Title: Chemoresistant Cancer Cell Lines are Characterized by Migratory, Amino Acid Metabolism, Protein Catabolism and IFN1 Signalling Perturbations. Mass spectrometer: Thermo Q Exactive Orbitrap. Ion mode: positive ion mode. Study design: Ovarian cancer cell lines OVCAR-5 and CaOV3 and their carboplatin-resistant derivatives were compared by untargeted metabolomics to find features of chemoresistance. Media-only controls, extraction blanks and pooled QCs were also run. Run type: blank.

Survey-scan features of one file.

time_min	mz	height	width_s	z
23.13	146.985	6.8e5	24	-
23.13	146.996	2.1e5	33	-
23.13	349.766	1.2e5	5	-
23.13	340.281	9.8e4	28	-
23.13	122.961	9.1e4	9	-
23.13	344.228	8.6e4	16	-
23.13	302.844	8.3e4	11	-
23.13	129.958	7.2e4	12	-
23.13	185.117	7.2e4	11	-
23.15	114.055	1.2e5	39	-
23.15	106.957	1.1e5	20	-
23.15	279.159	9.1e4	64	-
23.15	432.281	7.7e4	10	-
23.16	147.029	1.0e5	16	-
23.16	133.968	7.4e4	16	-
23.16	174.113	6.1e4	5	-
23.18	198.001	1.3e5	27	-
23.18	162.076	1.0e5	17	-
23.18	103.951	8.4e4	12	-
23.18	243.913	8.2e4	10	-
23.18	335.809	7.6e4	12	-
23.18	125.038	6.3e4	9	-
23.20	144.102	1.2e5	46	-
23.21	498.403	1.1e5	17	-
23.21	180.045	1.0e5	13	-
23.21	701.493	9.7e4	7	-
23.21	324.866	8.6e4	14	-
23.21	115.087	7.8e4	5	-
23.21	86.096	7.0e4	9	-
23.23	351.250	1.0e5	12	-
23.23	213.112	9.1e4	11	-
23.23	129.066	8.3e4	11	-
23.23	118.050	8.0e4	9	-
23.23	124.968	6.8e4	8	-
23.24	201.924	1.3e5	14	-
23.24	188.176	8.3e4	14	-
23.24	175.990	7.6e4	6	-
23.24	312.217	6.6e4	9	-
23.26	145.002	6.1e5	11	-
23.26	144.967	4.5e5	15	-
23.26	144.960	3.8e5	15	-
23.26	147.000	2.7e5	13	-
23.26	212.056	1.8e5	13	-
23.26	220.926	1.2e5	34	-
23.26	373.258	9.5e4	6	-
23.27	145.027	2.8e5	46	-
23.27	181.939	1.1e5	28	-
23.27	229.155	9.0e4	40	-
23.27	145.870	8.6e4	5	-
23.27	158.082	6.2e4	12	-
23.29	97.991	7.6e5	8	-
23.29	710.221	1.5e5	8	-
23.29	212.175	1.3e5	14	-
23.29	153.859	1.3e5	64	-
23.29	158.097	9.4e4	5	-
23.29	193.988	6.7e4	11	-
23.31	139.969	1.2e5	33	-
23.31	199.990	1.1e5	37	-
23.31	147.076	1.1e5	27	-
23.31	231.134	1.0e5	23	-
23.31	113.071	9.4e4	81	-
23.31	92.071	8.5e4	48	-
23.31	89.107	8.4e4	9	-
23.31	117.066	6.4e4	9	-
23.32	294.206	8.8e4	18	-
23.32	300.706	8.7e4	6	-
23.34	145.004	3.3e5	13	-
23.34	212.134	1.6e5	10	-
23.34	243.914	1.0e5	8	-
23.34	340.782	9.2e4	13	-
23.35	144.936	2.7e5	53	-
23.35	212.012	1.3e5	15	-
23.35	116.002	1.1e5	20	-
23.35	165.055	8.6e4	20	-
23.35	616.428	7.9e4	12	-
23.37	146.081	1.5e5	52	-
23.37	252.144	9.3e4	8	-
23.37	120.066	8.9e4	11	-
23.38	162.913	1.0e5	25	-
23.38	183.102	8.4e4	9	-
23.40	147.026	1.3e5	45	-
23.42	242.881	7.3e5	207	-
23.42	144.939	2.2e5	9	-
23.42	139.123	2.1e5	115	-
23.42	245.186	1.5e5	104	-
23.42	188.128	1.4e5	8	-
23.42	138.055	1.1e5	25	-
23.42	520.332	9.7e4	9	-
23.42	141.051	9.4e4	20	-
23.42	142.086	8.9e4	9	-
23.42	432.280	8.2e4	9	-
23.42	276.181	6.2e4	7	-
23.43	212.017	1.3e5	9	-
23.43	171.102	1.2e5	141	-
23.43	145.097	1.2e5	82	-
23.43	400.244	1.1e5	5	-
23.45	262.864	7.9e4	5	-
23.46	275.935	8.0e4	39	-
23.48	302.844	9.7e4	8	-
23.48	143.070	9.1e4	21	-
